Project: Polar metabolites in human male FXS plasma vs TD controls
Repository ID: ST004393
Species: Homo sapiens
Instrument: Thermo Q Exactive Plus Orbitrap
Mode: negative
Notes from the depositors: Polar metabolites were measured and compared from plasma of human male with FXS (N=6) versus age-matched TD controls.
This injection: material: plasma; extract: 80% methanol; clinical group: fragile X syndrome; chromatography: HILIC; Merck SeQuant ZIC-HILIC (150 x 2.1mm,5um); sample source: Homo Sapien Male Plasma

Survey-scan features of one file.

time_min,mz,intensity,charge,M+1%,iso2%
7.76,132.056,2.2e6,1,8,-
7.76,145.051,2.2e6,1,9,6
7.76,83.024,2.0e6,-,-,-
7.76,91.029,1.2e6,-,-,-
7.76,148.051,1.2e6,-,-,-
7.76,92.024,1.0e6,-,-,-
7.76,121.051,1.0e6,-,-,-
7.76,122.035,9.9e5,-,-,-
7.76,136.050,9.3e5,-,-,-
7.76,171.067,8.9e5,-,-,-
7.76,134.035,8.9e5,-,-,-
7.76,157.051,8.6e5,-,-,-
7.76,118.040,8.0e5,-,-,-
7.76,133.051,7.9e5,-,-,-
7.81,87.007,8.6e5,-,-,-
7.83,118.050,1.5e7,1,5,4
7.83,76.969,6.7e6,-,-,-
7.83,134.046,6.7e6,-,-,-
7.83,139.983,1.3e6,-,-,-
7.83,74.023,1.2e6,-,-,-
7.83,143.034,1.0e6,-,-,-
7.83,298.114,3.2e6,-,-,-
7.88,96.976,9.0e5,-,-,-
7.88,93.044,8.9e5,-,-,-
7.90,154.061,4.5e7,1,7,-
7.90,94.979,2.7e7,-,-,-
7.90,165.039,3.7e6,1,5,-
7.90,160.081,1.8e6,-,-,-
7.95,143.034,1.4e6,-,-,-
7.97,94.979,2.5e7,-,-,-
7.97,130.050,3.0e6,1,6,-
7.97,172.957,2.7e6,-,-,-
7.97,128.034,1.7e6,-,-,-
7.97,130.061,1.5e6,-,-,-
7.97,154.946,1.1e6,-,-,-
7.99,192.087,2.0e6,-,-,-
7.99,310.115,1.2e6,1,10,3
7.99,119.034,9.3e5,-,-,-
8.00,366.109,3.7e6,-,-,-
8.02,367.105,1.6e7,1,13,-
8.02,179.055,3.8e6,1,9,-
8.02,132.056,1.6e6,-,-,-
8.04,88.039,1.0e7,-,-,-
8.04,113.023,5.9e6,1,7,-
8.04,89.023,5.7e6,-,-,-
8.04,85.028,1.9e6,-,-,-
8.04,145.051,1.4e6,-,-,-
8.04,87.007,1.1e6,-,-,-
8.07,161.045,6.4e6,1,7,-
8.07,127.050,4.4e6,-,-,-
8.07,101.023,3.4e6,1,5,-
8.07,71.012,3.2e6,1,5,-
8.07,547.169,9.0e5,1,23,-
8.07,361.008,1.2e6,1,16,-
8.11,107.035,2.2e6,-,-,-
8.14,195.050,7.6e6,1,6,-
8.14,325.125,4.6e6,1,11,-
8.14,131.034,1.6e6,-,-,-
8.14,75.007,8.1e5,-,-,-
8.16,145.061,8.0e7,1,6,1
8.16,94.979,2.7e7,-,-,-
8.16,127.050,7.2e6,-,-,-
8.16,313.113,8.9e5,-,-,-
8.18,124.006,6.4e7,1,2,5
8.18,131.045,1.9e6,-,-,-
8.18,79.956,1.7e6,-,-,-
8.21,271.004,9.7e5,1,3,12
8.23,128.034,7.2e6,1,6,-
8.28,161.045,4.7e6,-,-,-
8.28,131.045,4.0e6,1,5,-
8.28,319.027,1.5e6,1,11,6
8.28,466.124,2.3e6,1,16,3
8.30,133.013,1.8e6,-,-,-
8.33,215.067,4.4e7,1,9,1
8.33,389.033,1.0e6,1,13,-
8.33,96.976,9.4e5,-,-,-
8.33,315.042,2.1e6,1,11,-
8.33,290.100,2.0e6,-,-,-
8.33,311.169,1.2e6,1,19,6
8.33,325.184,1.1e6,1,19,6
8.33,343.995,8.6e5,-,-,-
8.35,134.046,6.2e6,-,-,-
8.35,132.029,1.9e6,-,-,-
8.35,168.029,1.0e6,-,-,-
8.37,164.010,1.1e7,-,-,-
8.40,94.979,3.2e7,-,-,-
8.40,76.969,7.8e6,-,-,-
8.40,95.979,1.6e6,-,-,-
8.42,106.040,3.5e6,-,-,-
8.44,164.011,9.8e7,-,-,-
8.44,88.039,9.6e5,-,-,-
8.49,89.023,2.9e6,-,-,-
8.49,90.970,2.5e6,-,-,-
8.50,291.083,2.8e8,1,11,-
8.50,273.073,1.9e6,-,-,-
8.50,329.047,1.7e6,-,-,-
8.50,351.012,1.2e6,-,-,-
8.51,330.034,2.9e7,1,17,2
8.51,156.022,4.6e6,-,-,-
8.51,145.051,2.5e6,-,-,-
8.51,165.009,1.0e6,-,-,-
8.51,121.051,8.8e5,-,-,-
8.52,333.023,5.8e6,1,12,-
8.54,659.069,6.1e7,1,24,6
8.54,164.512,1.8e7,2,14,-
8.54,494.050,1.0e7,2,33,-
8.54,721.069,4.1e6,1,25,8
8.54,166.007,3.6e6,2,13,-
8.54,989.107,2.5e6,1,31,17
8.54,663.061,2.3e6,1,30,7
8.54,291.100,2.0e6,-,-,-
8.54,73.231,1.9e6,-,-,-
8.54,824.088,1.5e6,2,75,-
8.54,164.003,1.2e6,-,-,-
8.54,164.017,9.3e5,-,-,-
8.54,291.062,8.5e5,-,-,-
8.54,91.029,8.0e5,-,-,-
8.54,329.030,2.7e8,-,-,-
8.54,313.053,1.5e7,1,19,13
8.54,643.091,6.0e6,1,32,19
8.54,659.570,4.0e6,-,-,-
8.54,284.033,2.7e6,1,7,-
8.54,331.026,1.6e6,1,29,-
8.54,651.080,1.2e6,2,69,-
8.56,697.015,3.2e6,1,22,-
8.56,74.023,1.8e6,-,-,-
8.56,247.093,1.7e6,1,18,-
8.56,486.061,1.5e6,2,45,-
8.56,384.988,1.3e6,-,-,-
8.56,200.995,1.0e6,-,-,-
8.56,145.037,9.2e5,-,-,-
8.56,311.020,8.5e5,-,-,-
8.57,293.088,4.8e6,-,-,-
8.59,291.070,1.9e6,-,-,-
8.59,351.050,8.0e5,-,-,-
8.61,106.040,1.7e7,-,-,-
8.61,107.035,1.1e7,-,-,-
8.61,131.035,2.7e6,-,-,-
8.61,132.056,2.1e6,-,-,-
8.61,136.050,1.4e6,-,-,-
8.61,163.061,1.3e6,-,-,-
8.61,121.040,1.0e6,-,-,-
8.61,133.051,8.5e5,-,-,-
8.61,82.040,8.4e5,-,-,-
8.61,105.045,8.2e5,-,-,-
8.66,89.023,3.0e6,-,-,-
8.66,146.045,1.9e6,1,7,-
8.66,104.034,1.6e6,-,-,-
8.68,134.046,6.2e6,-,-,-
8.68,90.970,2.2e6,-,-,-
8.68,128.034,1.9e6,1,12,-
8.73,89.023,2.5e6,-,-,-
8.73,174.040,1.1e6,-,-,-
8.73,133.013,1.1e6,-,-,-
8.73,131.081,8.0e5,-,-,-
8.73,645.079,1.9e6,1,25,-
8.77,76.969,6.6e6,-,-,-
8.77,96.976,8.8e5,-,-,-
8.78,352.997,1.2e6,1,11,62
8.80,166.021,2.7e6,-,-,-
8.80,315.042,9.8e7,1,11,2
8.87,161.045,3.2e6,-,-,-
8.87,89.023,2.9e6,-,-,-
8.87,125.023,1.0e6,-,-,-
8.92,224.023,8.4e5,-,-,-
8.94,161.045,3.3e6,-,-,-
8.94,83.024,8.4e5,-,-,-
8.96,172.957,3.0e6,-,-,-
8.96,128.034,1.6e6,-,-,-
8.96,133.013,1.6e6,1,6,9
8.96,342.000,1.4e6,1,8,-
8.96,348.001,1.4e6,-,-,-
8.96,347.003,1.1e6,-,-,-
8.97,343.995,2.1e7,1,11,2
8.97,325.184,8.2e5,1,22,6
8.99,94.979,2.6e7,-,-,-
8.99,76.969,7.6e6,-,-,-
8.99,112.039,1.1e6,-,-,-
8.99,311.169,8.9e5,-,-,-
8.99,122.024,8.1e5,-,-,-
9.01,166.014,8.6e5,-,-,-
9.04,260.023,1.5e6,1,10,4
9.04,274.105,1.1e6,1,11,-
9.06,131.034,1.2e6,-,-,-
9.06,117.018,1.2e6,-,-,-
9.06,130.040,8.6e5,-,-,-
9.06,133.051,8.6e5,-,-,-
9.06,134.035,8.4e5,-,-,-
9.08,107.035,4.8e6,1,4,-
9.08,296.038,4.1e6,1,8,8
9.08,132.056,1.8e6,1,7,-
9.08,83.024,1.2e6,-,-,-
9.08,118.040,1.0e6,-,-,-
9.08,157.051,8.8e5,-,-,-
9.08,91.029,8.7e5,-,-,-
9.08,122.035,8.5e5,-,-,-
9.13,125.023,1.1e6,-,-,-
9.16,76.969,7.8e6,-,-,-
9.16,147.029,5.0e6,1,6,-
9.16,133.013,1.5e6,-,-,-
9.16,96.976,1.2e6,-,-,-
9.16,111.008,8.5e5,-,-,-
9.18,129.018,3.3e6,1,6,-
9.20,160.024,2.0e6,1,5,-
9.23,191.019,3.3e6,-,-,-
9.23,87.007,2.9e6,-,-,-
9.25,89.023,2.5e6,-,-,-
9.25,95.979,1.7e6,-,-,-
9.25,96.976,1.1e6,-,-,-
9.28,76.969,8.1e6,-,-,-
9.30,145.013,6.1e6,1,6,-
9.30,101.023,4.4e6,1,5,-
9.30,239.016,3.0e6,1,5,9
9.37,94.979,3.1e7,-,-,-
9.37,134.046,6.1e6,-,-,-
9.42,76.969,8.3e6,-,-,-
9.44,107.035,2.5e6,-,-,-
9.47,111.008,1.3e6,1,7,-
9.49,172.957,1.7e7,-,-,-
9.49,154.946,6.9e6,-,-,-
9.49,173.957,1.8e6,1,15,-
9.49,174.954,1.1e6,-,-,-
9.49,193.035,8.8e5,-,-,-
9.52,232.925,3.8e6,-,-,-
9.52,292.892,1.7e6,-,-,-
9.52,310.902,1.1e6,-,-,-
9.52,96.976,1.1e6,-,-,-
9.52,154.998,1.1e6,1,7,-
9.54,94.979,2.9e7,-,-,-
9.54,343.995,4.3e6,1,11,1
9.54,208.934,2.6e6,-,-,-
9.54,329.031,2.5e6,-,-,-
9.54,210.931,1.1e6,-,-,-
9.54,286.912,9.3e5,-,-,-
9.54,167.020,8.0e5,-,-,-
9.56,161.045,3.3e6,-,-,-
9.56,125.023,9.9e5,-,-,-
9.61,133.013,1.4e7,1,4,1
9.61,115.003,1.9e6,1,6,-
9.61,96.976,9.9e5,-,-,-
9.66,179.055,2.1e6,1,9,-
9.73,96.968,9.8e5,-,-,-
9.76,94.979,2.5e7,-,-,-
9.76,76.969,7.2e6,-,-,-
9.76,261.073,1.7e6,1,10,2
9.81,131.034,9.2e5,-,-,-
9.81,174.946,8.1e5,-,-,-
9.83,125.023,1.8e6,-,-,-
9.83,96.968,1.2e6,-,-,-
9.85,94.979,2.6e7,-,-,-
9.88,261.008,2.0e6,1,10,5
9.88,207.014,1.1e6,-,-,-
9.90,135.029,7.7e6,1,5,-
9.90,76.969,6.9e6,-,-,-
9.90,106.040,6.2e6,1,7,-
9.90,107.035,4.3e6,-,-,-
9.90,145.051,1.9e6,-,-,-
9.90,109.040,1.7e6,-,-,-
9.90,83.024,1.4e6,-,-,-
9.90,121.051,9.4e5,-,-,-
9.90,91.029,8.8e5,-,-,-
9.90,122.035,8.3e5,-,-,-
9.90,148.051,8.0e5,-,-,-
9.93,315.042,1.2e7,1,11,2
9.97,76.969,6.8e6,-,-,-
10.00,89.023,2.3e6,-,-,-
10.02,133.013,1.5e6,-,-,-
10.07,192.087,8.1e5,-,-,-
10.09,172.957,1.4e7,-,-,-
10.14,94.979,2.6e7,-,-,-
10.17,76.969,6.9e6,-,-,-
10.17,125.023,1.0e6,-,-,-
10.21,94.979,2.5e7,-,-,-
10.21,425.081,1.3e6,1,15,8
10.33,76.969,6.3e6,-,-,-
10.33,96.976,8.6e5,-,-,-
10.36,199.969,7.4e6,1,3,9
10.38,94.979,2.7e7,-,-,-
10.38,172.957,1.4e7,-,-,-
10.38,95.979,1.4e6,-,-,-
10.38,128.034,1.2e6,-,-,-
10.38,133.013,1.1e6,-,-,-
10.38,96.968,9.3e5,-,-,-
10.45,125.023,8.7e5,-,-,-
10.48,172.957,1.5e7,-,-,-
10.48,76.969,6.5e6,-,-,-
10.48,133.013,1.2e6,-,-,-
10.53,76.969,6.5e6,-,-,-
10.53,154.946,6.1e6,-,-,-
10.53,132.056,1.4e6,-,-,-
10.55,94.979,2.4e7,-,-,-
10.55,107.035,4.1e6,1,5,-
10.55,256.991,8.9e5,-,-,-
10.55,121.051,8.7e5,-,-,-
10.57,128.034,1.2e6,-,-,-
10.57,131.035,1.0e6,-,-,-
10.57,118.040,8.8e5,-,-,-
10.62,88.987,1.6e6,-,-,-
10.69,89.023,2.0e6,-,-,-
10.69,145.051,1.6e6,-,-,-
10.72,96.959,4.7e6,-,-,-
10.72,88.987,2.2e6,-,-,-
10.72,96.976,8.1e5,-,-,-
10.74,406.903,1.1e6,1,20,13
10.74,125.023,9.3e5,-,-,-
10.77,270.926,8.5e5,-,-,-
10.79,122.035,8.3e5,-,-,-
10.81,131.034,8.7e5,-,-,-
10.84,96.959,7.8e7,1,0,5
10.84,174.937,9.3e6,-,-,-
10.84,89.023,2.3e6,-,-,-
10.84,216.909,9.5e5,-,-,-
10.86,194.927,8.0e6,-,-,-
10.86,134.046,5.6e6,-,-,-
10.86,252.915,4.1e6,-,-,-
10.91,76.969,5.1e6,-,-,-
10.93,94.979,2.3e7,-,-,-
10.96,172.957,3.2e6,-,-,-
10.96,87.007,1.0e6,1,5,-
10.96,96.976,8.7e5,-,-,-
10.98,191.019,5.1e7,1,7,2
10.98,111.008,7.1e6,1,6,-
10.98,173.008,5.2e6,1,7,1
10.98,129.018,3.9e6,1,6,-
10.98,85.028,2.0e6,1,5,-
11.03,128.034,1.1e6,-,-,-
11.03,125.023,1.0e6,-,-,-
11.05,76.969,6.1e6,-,-,-
11.05,89.023,2.1e6,-,-,-
11.08,94.979,2.4e7,1,0,4
11.15,208.934,1.0e6,-,-,-
11.18,76.969,5.9e6,-,-,-
11.18,96.976,8.5e5,-,-,-
11.25,76.969,6.0e6,-,-,-
11.27,89.023,1.9e6,-,-,-
11.32,76.969,6.3e6,-,-,-
11.32,107.035,4.0e6,-,-,-
11.32,132.056,1.6e6,-,-,-
11.32,91.029,8.2e5,-,-,-
11.34,96.976,8.8e5,-,-,-
11.39,94.979,2.5e7,-,-,-
11.39,125.023,9.3e5,-,-,-
11.44,76.969,6.5e6,-,-,-
11.49,131.082,2.2e6,1,6,-
11.54,125.023,1.0e6,-,-,-
11.59,94.979,2.5e7,-,-,-
11.59,76.969,6.4e6,-,-,-
11.61,154.946,6.3e6,-,-,-
11.68,96.976,9.8e5,-,-,-
11.78,94.979,2.3e7,-,-,-
11.97,94.979,2.4e7,-,-,-
12.04,292.892,1.6e6,-,-,-
12.07,76.969,5.9e6,-,-,-
12.14,94.979,2.4e7,-,-,-
12.14,76.969,6.2e6,-,-,-
12.16,154.946,6.3e6,-,-,-
12.19,134.046,5.4e6,-,-,-
12.31,310.903,1.0e6,-,-,-
12.36,94.979,2.6e7,-,-,-
12.38,173.957,1.8e6,-,-,-
12.43,76.969,6.0e6,-,-,-
12.45,154.946,6.8e6,-,-,-
12.53,192.087,9.2e5,-,-,-
12.53,319.064,9.0e5,-,-,-
12.55,154.946,6.8e6,-,-,-
12.55,106.040,5.9e6,-,-,-
12.55,145.097,5.1e6,1,7,-
12.57,94.979,2.4e7,-,-,-
12.57,76.969,6.1e6,-,-,-
12.60,172.957,1.7e7,-,-,-
12.60,232.925,3.9e6,-,-,-
12.62,131.034,8.1e5,-,-,-
12.67,76.969,5.9e6,-,-,-
12.69,173.957,1.8e6,-,-,-
12.84,94.979,2.3e7,-,-,-
12.86,76.969,5.8e6,-,-,-
12.96,94.979,2.3e7,-,-,-
13.01,173.957,1.7e6,-,-,-
13.06,76.969,5.9e6,-,-,-
13.06,173.104,2.1e6,-,-,-
13.08,94.979,2.3e7,-,-,-
13.25,106.040,5.7e6,-,-,-
13.44,134.046,6.3e6,-,-,-
13.44,76.969,5.5e6,-,-,-
13.52,94.979,2.2e7,-,-,-
13.52,112.936,7.2e6,-,-,-
13.52,145.051,1.9e6,1,8,-
13.52,83.024,1.4e6,-,-,-
13.52,92.024,8.4e5,-,-,-
13.54,76.969,5.6e6,-,-,-
13.54,107.035,4.6e6,1,4,-
13.54,109.040,2.1e6,-,-,-
13.54,132.056,1.8e6,1,8,-
13.54,122.035,1.1e6,1,6,-
13.54,131.035,1.1e6,1,6,26
13.54,148.051,9.8e5,-,-,-
13.54,121.051,9.5e5,1,6,-
13.54,91.029,9.3e5,1,7,-
13.54,118.040,8.2e5,1,7,-
13.54,134.035,8.2e5,1,7,-
